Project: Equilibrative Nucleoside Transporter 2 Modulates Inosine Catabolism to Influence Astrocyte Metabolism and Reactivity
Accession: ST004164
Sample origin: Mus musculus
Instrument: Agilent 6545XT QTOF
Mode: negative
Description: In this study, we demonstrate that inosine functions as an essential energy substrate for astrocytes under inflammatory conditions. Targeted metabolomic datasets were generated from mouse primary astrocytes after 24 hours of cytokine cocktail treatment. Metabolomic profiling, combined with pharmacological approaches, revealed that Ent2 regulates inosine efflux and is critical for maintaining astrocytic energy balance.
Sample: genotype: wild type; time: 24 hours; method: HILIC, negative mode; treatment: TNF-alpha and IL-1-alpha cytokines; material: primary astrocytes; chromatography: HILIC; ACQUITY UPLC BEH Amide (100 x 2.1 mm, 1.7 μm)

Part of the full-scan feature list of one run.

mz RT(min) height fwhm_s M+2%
336.8 1.20 4.8e2 2 -
456.8 1.20 4.7e2 3 -
222.9 1.20 1.2e4 6 -
344.8 1.20 5.2e2 3 -
220.9 1.21 2.1e4 6 -
236.9 1.21 2.6e3 6 -
238.9 1.21 2.0e3 7 -
342.8 1.21 4.3e2 4 -
200.9 1.22 8.3e2 6 -
98.9 1.23 3.5e6 6 -
100.9 1.23 1.0e6 6 -
83.0 1.23 2.2e5 6 -
85.0 1.23 5.4e4 6 -
224.9 1.23 1.4e3 6 -
354.0 1.24 5.5e2 4 -
69.0 1.25 3.2e3 6 -
100.0 1.25 2.0e3 2 -
67.0 1.26 9.6e3 6 -
114.0 1.26 9.4e3 4 -
77.0 1.26 3.3e3 6 -
113.0 1.26 9.8e2 8 -
283.3 1.26 7.3e2 3 -
57.0 1.26 5.0e2 3 -
340.0 1.26 4.0e2 4 -
62.0 1.27 1.0e4 4 -
255.2 1.27 4.0e3 3 -
249.0 1.27 2.3e3 13 -
59.0 1.27 1.3e3 5 -
141.0 1.27 1.3e3 7 -
183.9 1.27 1.2e3 3 -
201.0 1.27 4.9e2 5 -
229.0 1.28 6.7e3 2 -
344.0 1.28 4.7e3 2 -
227.2 1.28 6.8e2 2 -
199.2 1.29 7.4e3 2 -
146.0 1.29 1.6e3 2 -
500.3 1.30 1.7e3 2 -
134.0 1.30 1.3e3 2 -
171.1 1.44 5.1e2 4 -
80.9 1.45 1.1e3 7 -
229.0 1.45 5.7e2 5 -
78.9 1.48 9.5e2 7 -
344.0 1.50 8.4e2 7 -
115.0 1.50 4.4e2 6 -
80.0 1.51 6.1e2 7 -
239.0 1.52 1.1e4 6 8
130.0 1.52 2.6e3 8 -
124.0 1.53 1.8e3 7 -
71.0 1.54 5.2e2 8 -
134.0 1.68 1.4e3 9 -
121.0 1.74 1.1e3 31 -
141.0 1.76 1.2e3 18 -
119.0 1.82 7.6e2 39 -
129.1 1.85 4.1e2 11 -
198.0 1.89 8.5e3 4 -
134.9 1.90 2.3e3 3 -
92.9 1.90 2.1e3 3 -
166.0 1.90 1.4e3 2 -
94.9 1.90 1.2e3 2 -
146.0 1.90 9.0e2 2 -
181.0 1.90 7.8e2 5 -
136.9 1.90 6.5e2 2 -
77.0 1.90 4.0e2 31 -
200.0 1.90 3.5e3 4 -
258.9 1.90 3.3e3 2 -
234.0 1.90 9.2e2 2 -
135.0 1.90 9.1e2 2 -
257.9 1.90 6.9e2 4 -
199.0 1.91 1.6e3 2 -
97.0 1.93 1.3e3 10 -
199.0 2.08 9.5e2 3 -
99.9 2.10 5.6e2 7 -
257.9 2.10 8.5e2 4 -
203.0 2.10 5.1e2 3 -
258.9 2.11 3.5e3 4 11
146.0 2.11 1.6e3 4 -
134.9 2.11 1.4e3 9 -
232.9 2.11 5.0e2 4 -
83.0 2.12 1.3e4 9 28
162.8 2.12 3.8e2 6 -
98.9 2.13 2.1e5 31 25
94.9 2.13 1.2e3 9 -
136.9 2.13 6.1e2 10 -
92.9 2.14 1.9e3 11 -
219.0 2.17 4.8e2 3 -
67.0 2.18 6.1e2 42 -
157.0 2.19 7.9e2 6 -
257.9 2.20 5.0e2 22 -
100.0 2.20 3.7e2 5 -
164.1 2.21 6.8e2 4 -
89.0 2.25 6.4e2 4 -
355.1 2.31 5.7e2 10 -
95.0 2.31 4.3e2 6 -
130.1 2.34 1.3e3 17 -
260.1 2.36 3.8e3 4 -
159.1 2.36 1.2e3 4 -
216.1 2.37 1.7e3 4 -
218.1 2.39 1.2e3 4 -
65.0 2.44 6.7e2 3 -
141.0 2.44 6.5e2 8 -
173.0 2.45 5.7e2 42 -
89.0 2.49 4.6e2 3 -
453.0 2.49 4.3e2 3 -
214.0 2.49 7.5e4 4 23
197.0 2.49 2.1e3 4 -
117.0 2.49 1.3e3 4 -
134.1 2.49 8.4e2 3 -
72.0 2.49 8.4e2 6 -
451.0 2.49 8.3e2 4 -
140.0 2.49 4.5e2 5 -
127.0 2.49 4.1e2 6 -
199.0 2.50 6.5e2 4 -
236.0 2.53 5.4e2 6 -
151.0 2.54 2.9e3 4 -
219.0 2.55 1.2e3 4 -
328.0 2.55 7.6e2 3 -
217.0 2.55 6.3e2 2 -
148.0 2.56 1.4e3 3 -
334.1 2.56 1.0e3 3 -
212.0 2.57 9.5e2 2 -
237.1 2.59 1.6e3 3 -
128.0 2.59 6.5e3 3 -
146.0 2.59 4.0e2 3 -
77.0 2.61 1.1e3 29 -
121.0 2.64 3.2e3 46 -
141.0 2.65 4.3e2 7 -
77.0 2.66 2.1e3 67 -
165.0 2.72 1.0e3 14 -
249.0 2.73 7.5e2 6 -
95.0 2.74 7.4e2 42 -
190.0 2.74 6.2e2 16 -
271.0 2.75 1.9e3 10 -
146.0 2.77 1.3e3 41 -
352.1 2.86 1.6e3 2 -
59.0 2.86 1.0e3 3 -
141.0 2.86 7.5e2 3 -
180.1 2.86 5.5e2 11 -
173.0 2.94 3.8e2 6 -
116.1 2.95 5.9e2 12 -
154.9 2.97 3.9e2 8 -
201.0 2.98 8.0e2 24 -
67.0 2.99 3.9e2 19 -
85.0 2.99 3.8e2 4 -
271.0 3.00 2.1e3 9 -
237.1 3.01 6.1e2 4 -
128.0 3.04 3.7e3 5 -
124.0 3.04 8.4e4 6 3
82.0 3.04 9.1e2 6 -
80.0 3.05 2.8e4 5 -
249.0 3.05 2.2e3 4 -
206.0 3.09 4.2e2 6 -
217.0 3.13 1.4e3 11 -
181.1 3.14 8.7e2 8 -
114.1 3.14 8.0e2 11 -
249.0 3.15 1.8e3 68 -
116.9 3.16 4.4e2 7 -
154.9 3.18 5.9e2 8 -
173.0 3.19 1.2e3 8 -
187.1 3.19 4.7e2 5 -
119.0 3.25 3.9e3 2 -
294.9 3.25 1.7e3 3 -
546.8 3.25 5.7e2 2 -
392.9 3.26 2.8e3 4 -
159.0 3.26 8.1e2 4 -
394.9 3.26 6.5e2 3 -
141.0 3.27 2.2e3 5 -
490.9 3.27 1.9e3 5 -
492.9 3.27 6.4e2 5 -
644.8 3.27 5.3e2 3 -
742.8 3.27 4.8e2 3 -
408.9 3.28 4.7e3 9 -
115.0 3.28 1.3e3 7 -
410.9 3.28 1.2e3 8 -
840.7 3.28 4.4e2 6 -
506.9 3.29 4.2e3 9 29
588.8 3.29 3.8e3 9 -
310.9 3.29 3.1e3 9 -
938.7 3.29 4.1e2 3 -
590.8 3.29 1.4e3 8 -
604.9 3.30 2.5e3 13 -
786.8 3.30 2.5e3 15 -
606.9 3.30 8.8e2 16 -
312.9 3.30 6.5e2 10 -
690.8 3.30 4.9e2 10 -
686.8 3.31 5.6e3 14 -
882.8 3.31 2.8e3 23 -
982.7 3.31 2.4e3 21 -
1082.7 3.31 4.6e2 21 -
784.8 3.32 4.6e3 16 -
884.8 3.32 2.0e3 22 -
984.7 3.32 7.3e2 19 -
688.8 3.33 2.4e3 16 -
788.8 3.34 5.5e2 21 -
842.8 3.34 1.0e4 3 -
980.7 3.34 3.3e3 21 -
1078.7 3.34 1.4e3 21 -
1080.7 3.34 1.3e3 20 -
143.0 3.34 5.3e2 17 -
983.7 3.34 5.1e2 21 -
883.8 3.35 5.9e2 19 -
886.8 3.35 4.4e2 23 -
932.7 3.35 4.1e2 4 -
1180.7 3.35 3.8e2 17 -
940.8 3.36 3.9e3 4 -
1178.7 3.36 8.0e2 21 -
687.8 3.36 6.4e2 15 -
1176.7 3.38 7.3e2 19 -
1274.7 3.38 4.5e2 20 -
1276.7 3.39 5.1e2 20 -
1079.7 3.39 4.3e2 20 -
646.9 3.40 5.3e4 22 -
650.9 3.40 1.9e3 23 -
356.9 3.40 7.2e2 23 -
990.8 3.40 4.3e2 17 -
648.9 3.41 1.7e4 22 -
552.9 3.41 1.1e3 24 -
160.0 3.41 8.1e2 25 -
59.0 3.42 1.8e5 31 -
158.0 3.44 1.0e4 26 -
747.8 3.45 1.5e3 21 -
745.9 3.47 3.2e3 21 -
989.8 3.47 4.4e2 11 -
256.0 3.48 1.2e3 25 -
1010.8 3.48 4.4e2 17 -
1089.8 3.48 4.1e2 11 -
746.8 3.48 1.4e4 21 -
748.8 3.48 1.8e3 22 -
1059.7 3.48 3.7e2 15 -
454.9 3.49 1.4e3 23 -
1040.8 3.50 2.3e3 19 -
744.8 3.53 3.6e4 21 -
159.0 3.53 1.8e4 26 -
257.0 3.53 2.8e3 24 -
157.0 3.54 3.9e5 26 -
942.8 3.54 4.6e3 19 -
549.9 3.54 3.2e3 23 -
60.0 3.54 2.3e3 31 -
843.8 3.55 2.1e3 21 -
846.8 3.55 1.5e3 21 -
1334.7 3.55 5.7e2 16 -
1041.8 3.55 5.7e2 19 -
1088.8 3.55 4.4e2 14 -
940.8 3.56 7.0e3 17 -
451.9 3.56 5.4e3 23 -
353.9 3.56 4.7e3 24 -
1234.7 3.56 6.7e2 17 -
1186.7 3.56 4.9e2 15 -
1138.8 3.57 1.2e3 17 -
550.9 3.58 1.2e4 23 -
1038.8 3.58 2.8e3 19 -
1136.8 3.58 1.0e3 18 -
944.8 3.58 9.1e2 20 -
352.9 3.58 1.1e5 24 -
452.9 3.58 2.0e4 23 -
842.8 3.58 1.8e4 18 -
844.8 3.58 8.6e3 20 -
1236.7 3.58 1.0e3 16 -
1285.7 3.58 4.2e2 10 -
450.9 3.59 1.0e5 23 -
354.9 3.59 1.5e4 24 -
548.9 3.60 4.7e4 22 -
255.0 3.60 2.6e4 24 -
845.8 3.61 1.1e3 22 -
88.0 3.66 9.3e2 7 -
61.0 3.67 5.4e2 33 -
728.9 3.68 9.6e3 4 -
826.9 3.68 5.4e3 3 -
924.8 3.68 1.9e3 3 -
1022.8 3.68 9.7e2 3 -
964.8 3.68 6.7e2 3 -
670.8 3.68 6.7e2 3 -
768.8 3.68 5.5e2 3 -
1122.8 3.68 4.1e2 4 -
434.9 3.69 3.4e4 3 14
337.0 3.69 2.9e4 2 9
532.9 3.69 1.6e4 3 21
630.9 3.69 1.3e4 3 27
812.9 3.69 1.5e3 2 -
572.9 3.69 5.5e2 2 -
419.0 3.70 3.8e4 2 7
239.0 3.70 1.8e4 3 5
516.9 3.70 1.5e4 2 -
614.9 3.70 1.2e4 2 -
696.9 3.70 8.6e3 1 -
712.9 3.70 8.1e3 1 -
794.9 3.70 5.5e3 2 -
810.9 3.70 4.2e3 2 -
616.9 3.70 2.6e3 1 -
714.9 3.70 2.3e3 1 -
518.9 3.70 1.8e3 2 -
321.0 3.71 4.3e4 2 4
583.0 3.71 2.2e4 2 9
501.0 3.71 2.0e4 2 -
681.0 3.71 1.5e4 2 -
599.0 3.71 1.1e4 2 -
763.0 3.71 9.4e3 1 -
778.9 3.71 6.1e3 2 -
765.0 3.71 1.6e3 1 -
966.8 3.71 5.4e2 4 -
403.0 3.72 6.2e4 2 3
485.0 3.72 3.9e4 3 -
665.0 3.72 2.4e4 2 9
747.0 3.72 1.7e4 2 -
926.9 3.72 1.8e3 5 21
606.9 3.72 1.3e3 1 -
1008.9 3.72 1.0e3 3 -
99.0 3.72 9.5e2 2 -
950.9 3.72 7.4e2 3 -
868.9 3.72 6.8e2 2 -
141.0 3.73 8.4e5 6 -
223.0 3.73 8.9e4 5 -
649.0 3.73 5.2e4 4 4
567.0 3.73 3.9e4 3 4
829.0 3.73 7.3e3 3 11
911.0 3.73 3.0e3 3 -
993.0 3.73 1.8e3 3 -
934.9 3.73 8.4e2 4 -
1075.0 3.73 7.3e2 3 -
1016.9 3.73 6.6e2 4 -
305.0 3.73 2.0e5 4 1
731.0 3.73 3.4e4 3 5
1157.0 3.73 4.6e2 3 -
387.0 3.74 2.6e5 4 1
469.0 3.74 1.3e5 3 1
551.0 3.74 8.9e4 3 -
633.0 3.74 7.9e4 3 2
813.0 3.74 1.4e4 3 5
895.0 3.74 5.2e3 3 9
977.0 3.74 3.2e3 3 -
1059.0 3.74 1.1e3 3 -
1001.0 3.74 9.1e2 3 -
1043.0 3.74 7.7e2 3 -
1141.0 3.74 7.2e2 2 -
1067.0 3.74 5.3e2 2 -
1083.0 3.74 4.9e2 3 -
1149.0 3.74 4.0e2 2 -
1223.0 3.74 4.0e2 2 -
1165.0 3.74 3.7e2 3 -
715.0 3.75 5.1e4 2 2
797.0 3.75 1.4e4 2 3
879.0 3.75 4.5e3 2 -
345.0 3.75 3.2e3 4 -
961.0 3.75 2.4e3 2 -
739.0 3.75 1.6e3 3 -
821.0 3.75 1.1e3 3 -
985.0 3.75 8.3e2 3 -
903.0 3.75 8.2e2 2 -
1239.0 3.75 4.2e2 2 -
1018.0 3.75 4.2e2 2 -
575.0 3.76 2.4e3 3 -
493.0 3.76 2.1e3 3 -
657.0 3.76 2.1e3 3 -
755.0 3.76 1.8e3 5 -
837.0 3.76 1.5e3 3 -
919.0 3.76 1.3e3 3 -
225.0 3.76 5.2e2 4 -
411.0 3.77 3.6e3 4 -
591.0 3.77 2.7e3 5 -
673.0 3.77 2.0e3 4 -
263.0 3.77 1.9e3 5 -
427.0 3.77 1.6e3 4 -
509.0 3.77 1.5e3 4 -
852.9 3.77 1.2e3 5 -
127.0 3.77 8.0e2 5 -
97.0 3.77 5.1e2 7 -
329.0 3.78 3.0e3 5 -
509.0 3.78 1.3e3 5 -
770.9 3.78 1.1e3 6 -
525.0 3.78 9.9e2 2 -
427.0 3.78 1.6e3 3 -
606.9 3.78 1.4e3 3 -
247.0 3.78 1.3e3 5 -
524.9 3.78 9.6e2 3 -
599.0 3.78 5.4e2 3 -
458.9 3.78 3.7e2 6 -
99.0 3.79 2.2e3 6 -
361.0 3.79 1.6e3 3 -
181.0 3.79 1.5e3 5 -
622.9 3.79 6.8e2 3 -
337.0 3.79 5.4e2 4 -
540.9 3.79 5.2e2 6 -
157.0 3.80 5.6e3 7 -
442.9 3.80 7.7e2 5 -
376.9 3.80 4.9e2 11 -
638.9 3.81 4.0e2 3 -
279.0 3.82 5.2e2 4 -
159.0 3.82 4.8e2 8 -
119.0 3.83 7.3e3 3 -
360.9 3.83 1.0e3 6 -
278.9 3.83 5.6e2 13 -
115.0 3.84 3.7e2 9 -
195.1 3.89 5.3e2 5 -
227.1 3.96 3.9e2 3 -
167.0 3.98 5.1e2 6 -
83.0 3.98 2.1e3 13 -
127.1 3.98 1.2e3 6 -
101.1 3.98 4.9e2 6 -
146.1 3.98 4.5e2 5 -
128.0 3.99 4.6e2 6 -
85.0 4.00 9.3e2 11 -
